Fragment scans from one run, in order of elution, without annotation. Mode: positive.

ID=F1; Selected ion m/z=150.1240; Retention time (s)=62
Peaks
91.054 ... 9
106.062 ... 12
107.088 ... 7
116.931 ... 15
118.061 ... 13
119.863 ... 6
120.082 ... 47
133.079 ... 12
134.096 ... 84
134.940 ... 9
135.104 ... 100
135.173 ... 6
136.107 ... 29
136.124 ... 15
137.120 ... 13
148.115 ... 11

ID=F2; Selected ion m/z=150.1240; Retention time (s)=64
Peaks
93.068 ... 12
94.061 ... 13
95.070 ... 11
104.045 ... 12
105.071 ... 13
106.075 ... 13
120.078 ... 24
132.080 ... 14
133.088 ... 11
134.098 ... 36
135.104 ... 100
136.106 ... 11
136.887 ... 7
137.090 ... 4
138.093 ... 10
143.170 ... 6

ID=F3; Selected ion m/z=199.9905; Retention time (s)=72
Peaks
97.944 ... 14
101.948 ... 31
106.989 ... 6
113.941 ... 13
113.963 ... 13
115.960 ... 19
116.933 ... 13
120.955 ... 13
122.948 ... 41
122.994 ... 10
128.947 ... 18
134.943 ... 19
138.956 ... 33
139.947 ... 15
140.960 ... 62
141.068 ... 13
141.963 ... 18
142.960 ... 15
150.952 ... 17
156.967 ... 16
157.960 ... 19
158.969 ... 100
160.968 ... 15
162.933 ... 17
168.958 ... 11
174.973 ... 91
175.971 ... 39
176.983 ... 28
183.987 ... 7
194.974 ... 16

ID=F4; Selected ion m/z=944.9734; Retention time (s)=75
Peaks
270.223 ... 70
727.718 ... 51
731.691 ... 59
789.761 ... 35
841.084 ... 48
859.596 ... 67
926.808 ... 26
940.985 ... 45
944.987 ... 100

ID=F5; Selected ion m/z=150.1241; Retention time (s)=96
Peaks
91.053 ... 26
94.063 ... 14
107.074 ... 14
109.093 ... 14
116.928 ... 9
118.065 ... 10
118.980 ... 10
119.068 ... 18
120.082 ... 26
120.946 ... 15
121.084 ... 11
133.086 ... 9
134.097 ... 82
134.996 ... 5
135.033 ... 17
135.103 ... 100
136.106 ... 32
138.955 ... 9

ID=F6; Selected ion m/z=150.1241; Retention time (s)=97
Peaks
103.051 ... 8
106.065 ... 9
107.071 ... 4
115.053 ... 11
116.933 ... 7
118.065 ... 9
119.077 ... 14
120.078 ... 8
121.087 ... 14
134.097 ... 46
134.947 ... 9
135.079 ... 9
135.104 ... 100
136.109 ... 11
137.155 ... 6
145.009 ... 4
150.124 ... 13

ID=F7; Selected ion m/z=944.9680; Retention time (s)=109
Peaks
328.924 ... 43
658.888 ... 51
663.780 ... 55
729.216 ... 80
749.716 ... 100
782.645 ... 61
860.313 ... 55
909.392 ... 32
940.855 ... 38

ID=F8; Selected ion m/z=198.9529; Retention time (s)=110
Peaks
101.951 ... 17
102.047 ... 13
112.953 ... 12
120.953 ... 21
122.948 ... 35
124.897 ... 11
130.959 ... 16
134.945 ... 15
138.915 ... 12
138.953 ... 44
140.958 ... 53
141.970 ... 15
142.972 ... 5
146.918 ... 15
148.947 ... 17
150.958 ... 15
156.965 ... 27
158.970 ... 25
159.964 ... 7
163.933 ... 21
166.956 ... 14
168.965 ... 9
170.963 ... 17
174.970 ... 68
175.973 ... 48
176.982 ... 100
192.983 ... 28

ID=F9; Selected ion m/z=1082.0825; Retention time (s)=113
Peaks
115.055 ... 8
117.060 ... 18
144.081 ... 100
145.086 ... 15
146.177 ... 6
157.095 ... 19
161.109 ... 60
161.137 ... 4
162.113 ... 17
414.140 ... 13
743.409 ... 6
764.761 ... 8
891.614 ... 4
908.715 ... 9
923.606 ... 7
943.991 ... 10

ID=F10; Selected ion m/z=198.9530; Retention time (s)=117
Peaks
101.951 ... 17
112.966 ... 24
115.960 ... 11
116.928 ... 11
116.971 ... 21
117.929 ... 20
118.938 ... 13
120.953 ... 18
122.951 ... 31
124.007 ... 15
124.116 ... 17
133.973 ... 18
134.943 ... 26
136.989 ... 15
138.952 ... 83
139.952 ... 14
140.957 ... 38
142.010 ... 13
149.962 ... 11
150.918 ... 17
150.959 ... 20
152.947 ... 20
156.962 ... 91
157.968 ... 28
158.969 ... 57
159.947 ... 13
160.917 ... 13
166.961 ... 20
168.929 ... 12
168.963 ... 15
171.961 ... 16
174.971 ... 100
175.977 ... 19
176.980 ... 25
192.984 ... 13
194.993 ... 31

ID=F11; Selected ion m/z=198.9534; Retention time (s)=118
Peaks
78.111 ... 13
101.949 ... 20
116.931 ... 14
118.945 ... 19
120.951 ... 15
122.946 ... 50
123.107 ... 6
123.945 ... 9
130.980 ... 18
134.938 ... 16
137.965 ... 18
138.952 ... 100
139.951 ... 20
140.958 ... 87
148.976 ... 16
150.961 ... 32
153.956 ... 16
156.965 ... 38
157.963 ... 17
158.970 ... 14
159.942 ... 10
161.964 ... 13
162.928 ... 14
174.976 ... 78
175.973 ... 21
176.981 ... 53
194.910 ... 14

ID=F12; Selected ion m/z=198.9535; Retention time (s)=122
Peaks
107.010 ... 9
114.953 ... 22
115.975 ... 13
116.928 ... 14
117.936 ... 19
120.951 ... 15
122.946 ... 23
123.950 ... 10
130.964 ... 12
134.913 ... 13
138.949 ... 34
138.973 ... 16
139.010 ... 15
139.954 ... 19
140.959 ... 34
141.958 ... 9
150.953 ... 18
152.952 ... 20
156.962 ... 100
158.970 ... 45
159.977 ... 12
160.970 ... 14
166.954 ... 12
168.971 ... 14
174.973 ... 36
174.993 ... 19
175.975 ... 10
176.980 ... 26
177.979 ... 5
179.917 ... 11
194.988 ... 12

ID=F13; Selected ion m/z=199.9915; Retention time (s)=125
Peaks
96.938 ... 17
97.993 ... 18
101.951 ... 5
116.933 ... 30
118.921 ... 13
118.941 ... 10
120.942 ... 20
122.949 ... 20
134.941 ... 14
136.971 ... 21
136.992 ... 16
138.955 ... 41
140.957 ... 49
143.998 ... 16
148.974 ... 11
150.955 ... 19
151.962 ... 17
152.948 ... 12
156.964 ... 100
158.972 ... 28
159.978 ... 19
160.963 ... 14
163.961 ... 25
166.954 ... 22
174.979 ... 48
175.008 ... 14
176.984 ... 21
177.982 ... 12
195.937 ... 18

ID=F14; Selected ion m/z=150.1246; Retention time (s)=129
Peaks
89.990 ... 11
95.085 ... 16
116.074 ... 11
116.935 ... 10
118.074 ... 7
119.069 ... 16
120.082 ... 51
121.082 ... 15
134.097 ... 54
134.945 ... 9
135.104 ... 100
136.107 ... 57
150.125 ... 55

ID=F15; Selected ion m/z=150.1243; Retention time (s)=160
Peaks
90.902 ... 7
90.976 ... 12
91.040 ... 4
105.058 ... 7
106.063 ... 8
120.079 ... 24
121.997 ... 3
122.060 ... 10
122.091 ... 8
123.100 ... 4
133.962 ... 4
134.096 ... 49
134.941 ... 4
135.105 ... 100
135.946 ... 5
136.105 ... 13
137.106 ... 7
148.115 ... 8

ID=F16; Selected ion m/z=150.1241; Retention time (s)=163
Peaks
91.052 ... 2
93.068 ... 6
104.007 ... 3
104.052 ... 4
106.069 ... 5
107.070 ... 5
108.077 ... 4
112.973 ... 2
116.937 ... 3
117.062 ... 6
118.061 ... 4
120.080 ... 17
120.920 ... 2
122.019 ... 4
134.096 ... 28
134.910 ... 4
134.942 ... 5
135.104 ... 100
136.108 ... 13
136.131 ... 5
136.952 ... 1
137.046 ... 2
138.088 ... 4
148.118 ... 4
150.126 ... 10

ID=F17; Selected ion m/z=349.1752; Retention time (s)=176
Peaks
110.072 ... 72
123.081 ... 75
127.087 ... 68
136.969 ... 66
139.012 ... 53
152.952 ... 81
159.082 ... 100
168.074 ... 54
170.049 ... 65
174.132 ... 76
177.109 ... 72
182.078 ... 88
185.085 ... 87
190.894 ... 85
192.917 ... 78
192.984 ... 88
197.159 ... 57
199.974 ... 65
217.067 ... 88
222.906 ... 87
225.050 ... 79
231.936 ... 66
240.013 ... 71
240.038 ... 68
245.025 ... 53
279.069 ... 75
282.926 ... 84
287.051 ... 65
290.891 ... 72
291.054 ... 76
303.194 ... 56
308.914 ... 59
313.887 ... 56
318.186 ... 65
329.889 ... 60
333.205 ... 75

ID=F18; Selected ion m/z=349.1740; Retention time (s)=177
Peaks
102.054 ... 68
115.077 ... 65
121.080 ... 65
129.096 ... 75
130.064 ... 86
138.935 ... 56
141.021 ... 99
152.955 ... 79
157.018 ... 72
168.067 ... 53
183.127 ... 68
190.043 ... 72
198.901 ... 89
202.012 ... 87
223.876 ... 65
230.853 ... 56
230.931 ... 63
235.090 ... 69
236.876 ... 61
237.007 ... 60
242.911 ... 100
255.149 ... 74
270.928 ... 96
273.881 ... 72
277.903 ... 68
283.086 ... 74
290.138 ... 76
291.112 ... 83
291.897 ... 96
296.070 ... 76
297.167 ... 60
299.892 ... 79
300.901 ... 87
301.094 ... 68
330.881 ... 79
332.208 ... 83

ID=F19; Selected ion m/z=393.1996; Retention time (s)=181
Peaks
120.076 ... 81
122.082 ... 78
123.074 ... 66
129.097 ... 90
130.082 ... 75
132.084 ... 79
150.013 ... 64
159.087 ... 72
180.960 ... 100
184.968 ... 71
186.107 ... 80
199.145 ... 69
203.920 ... 80
211.952 ... 88
215.136 ... 60
219.915 ... 80
222.968 ... 78
228.127 ... 66
239.129 ... 74
240.022 ... 64
240.911 ... 65
247.113 ... 65
253.058 ... 69
260.913 ... 61
294.913 ... 69
303.943 ... 67
304.120 ... 83
327.890 ... 70
328.928 ... 69
340.205 ... 62
347.869 ... 91
354.852 ... 64
354.899 ... 70
362.200 ... 71
367.724 ... 84
369.210 ... 70

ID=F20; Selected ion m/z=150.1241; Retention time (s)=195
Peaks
90.978 ... 4
91.054 ... 6
97.956 ... 7
104.007 ... 4
104.048 ... 2
107.075 ... 6
116.932 ... 4
118.066 ... 6
119.071 ... 6
120.082 ... 8
122.094 ... 6
134.020 ... 2
134.097 ... 50
135.104 ... 100
135.153 ... 3
136.109 ... 23
136.171 ... 3
136.964 ... 4
136.980 ... 7
137.111 ... 5
147.977 ... 4
150.128 ... 15

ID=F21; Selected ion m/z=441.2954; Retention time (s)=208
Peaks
116.070 ... 25
129.099 ... 9
154.968 ... 11
157.170 ... 9
165.021 ... 9
167.093 ... 10
181.078 ... 10
185.165 ... 100
186.167 ... 10
193.114 ... 9
199.058 ... 9
203.088 ... 10
213.161 ... 64
214.163 ... 10
229.155 ... 17
230.152 ... 10
242.855 ... 11
269.067 ... 11
279.063 ... 9
287.838 ... 11
295.146 ... 9
297.098 ... 9
299.136 ... 12
320.373 ... 10
323.124 ... 11
325.092 ... 12
325.376 ... 10
328.886 ... 13
336.965 ... 10
337.159 ... 10
342.198 ... 11
346.145 ... 10
352.218 ... 10
362.860 ... 12
373.091 ... 10
385.810 ... 13

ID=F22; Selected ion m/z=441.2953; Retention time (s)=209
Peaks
95.089 ... 21
116.070 ... 53
124.987 ... 19
156.074 ... 17
171.081 ... 20
177.062 ... 14
185.004 ... 14
185.166 ... 100
186.168 ... 28
188.075 ... 16
194.028 ... 15
196.137 ... 14
199.081 ... 18
199.182 ... 15
213.162 ... 52
214.168 ... 28
218.074 ... 17
225.077 ... 16
229.156 ... 44
242.195 ... 15
267.079 ... 16
276.105 ... 18
281.144 ... 17
282.103 ... 16
284.992 ... 18
300.984 ... 15
314.180 ... 16
326.105 ... 15
326.878 ... 15
338.208 ... 14
351.210 ... 14
359.399 ... 15
368.378 ... 19
403.230 ... 16
416.172 ... 18
439.267 ... 16

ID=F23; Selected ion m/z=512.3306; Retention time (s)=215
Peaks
116.071 ... 15
143.037 ... 15
171.113 ... 100
173.117 ... 15
199.180 ... 15
211.130 ... 16
211.178 ... 14
215.134 ... 15
220.139 ... 14
223.162 ... 15
227.178 ... 20
229.166 ... 24
243.119 ... 16
259.013 ... 14
266.098 ... 15
272.151 ... 15
284.196 ... 33
285.208 ... 14
309.100 ... 15
309.145 ... 14
312.700 ... 17
316.017 ... 17
327.937 ... 14
342.813 ... 14
350.070 ... 14
354.240 ... 15
357.143 ... 16
362.136 ... 14
389.206 ... 14
397.277 ... 15
410.822 ... 16
437.181 ... 14
468.788 ... 14
469.176 ... 18
484.796 ... 15
495.244 ... 17

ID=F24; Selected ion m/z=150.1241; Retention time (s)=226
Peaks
91.055 ... 5
96.084 ... 4
106.032 ... 3
106.067 ... 4
107.070 ... 5
108.088 ... 6
108.904 ... 3
115.055 ... 4
117.931 ... 5
120.080 ... 38
120.942 ... 2
121.081 ... 5
121.856 ... 2
132.078 ... 2
133.079 ... 4
134.096 ... 44
135.047 ... 6
135.104 ... 100
135.130 ... 5
135.167 ... 2
135.967 ... 4
136.025 ... 2
136.107 ... 9
142.034 ... 2

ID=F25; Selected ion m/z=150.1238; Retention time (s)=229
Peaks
91.053 ... 7
94.079 ... 5
106.064 ... 6
107.074 ... 5
108.073 ... 3
115.962 ... 5
117.056 ... 6
118.070 ... 4
119.073 ... 4
120.080 ... 23
121.084 ... 12
133.087 ... 4
134.096 ... 53
135.104 ... 100
135.916 ... 3
136.107 ... 15
136.166 ... 2
137.074 ... 3
148.113 ... 6
150.127 ... 21

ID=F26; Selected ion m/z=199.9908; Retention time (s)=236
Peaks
64.943 ... 10
98.958 ... 12
101.949 ... 14
112.956 ... 13
119.963 ... 15
122.950 ... 37
124.942 ... 11
130.968 ... 9
135.012 ... 16
137.134 ... 17
138.951 ... 15
139.955 ... 14
140.958 ... 100
141.056 ... 13
144.007 ... 13
156.928 ... 12
156.962 ... 58
158.968 ... 43
159.947 ... 15
163.002 ... 15
168.963 ... 12
171.034 ... 5
174.972 ... 29
175.972 ... 17
176.982 ... 28
178.976 ... 13
187.066 ... 12

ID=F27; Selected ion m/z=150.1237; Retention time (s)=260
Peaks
90.978 ... 3
93.069 ... 3
104.051 ... 5
105.069 ... 4
106.063 ... 4
107.074 ... 7
108.081 ... 4
116.932 ... 3
118.064 ... 4
119.069 ... 3
120.003 ... 4
120.080 ... 24
120.999 ... 5
121.089 ... 5
122.098 ... 5
125.169 ... 5
133.075 ... 4
134.096 ... 63
134.140 ... 3
134.948 ... 5
135.106 ... 100
136.083 ... 3
136.108 ... 12
137.111 ... 4
148.111 ... 3
150.127 ... 23

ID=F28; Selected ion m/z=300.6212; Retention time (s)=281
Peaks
107.090 ... 29
123.109 ... 17
127.986 ... 18
153.100 ... 17
162.139 ... 18
182.035 ... 17
190.095 ... 24
197.088 ... 19
200.118 ... 21
209.076 ... 17
216.057 ... 17
216.122 ... 20
224.129 ... 19
225.104 ... 19
228.115 ... 17
231.140 ... 25
232.121 ... 18
234.743 ... 19
235.129 ... 36
244.132 ... 100
253.137 ... 20
253.193 ... 19
262.142 ... 17
262.162 ... 26
284.236 ... 19

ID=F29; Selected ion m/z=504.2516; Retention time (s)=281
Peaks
109.104 ... 55
123.041 ... 53
141.092 ... 51
151.112 ... 51
199.148 ... 47
202.094 ... 55
207.133 ... 47
209.079 ... 53
211.093 ... 54
218.157 ... 61
229.081 ... 56
235.099 ... 50
254.199 ... 47
255.114 ... 47
273.910 ... 51
277.152 ... 67
293.159 ... 53
336.695 ... 51
338.260 ... 53
368.886 ... 65
414.850 ... 65
415.207 ... 47
442.265 ... 63
444.234 ... 47
449.214 ... 48
450.236 ... 61
459.002 ... 56
460.264 ... 55
486.254 ... 100
487.197 ... 62
487.263 ... 90
488.303 ... 61
489.304 ... 50
490.294 ... 53
493.198 ... 56
502.243 ... 70

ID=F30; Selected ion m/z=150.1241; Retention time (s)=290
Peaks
52.987 ... 2
91.054 ... 3
92.046 ... 2
94.070 ... 3
104.060 ... 2
105.057 ... 2
106.066 ... 3
107.081 ... 4
108.085 ... 2
115.057 ... 7
115.147 ... 3
116.933 ... 2
118.063 ... 2
119.075 ... 3
120.079 ... 26
121.084 ... 3
122.098 ... 4
124.074 ... 3
133.086 ... 2
134.096 ... 55
134.124 ... 2
134.846 ... 2
134.942 ... 3
135.104 ... 100
135.170 ... 1
136.108 ... 12
136.139 ... 1
136.873 ... 2
137.113 ... 2
148.115 ... 4
150.128 ... 14

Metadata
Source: Acropora yongei
Acquired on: maXis
Method: C18 UPLC, positive ESI, maXis Q-TOF
Extract: 70% methanol
Material: coral tissue extract
Dataset: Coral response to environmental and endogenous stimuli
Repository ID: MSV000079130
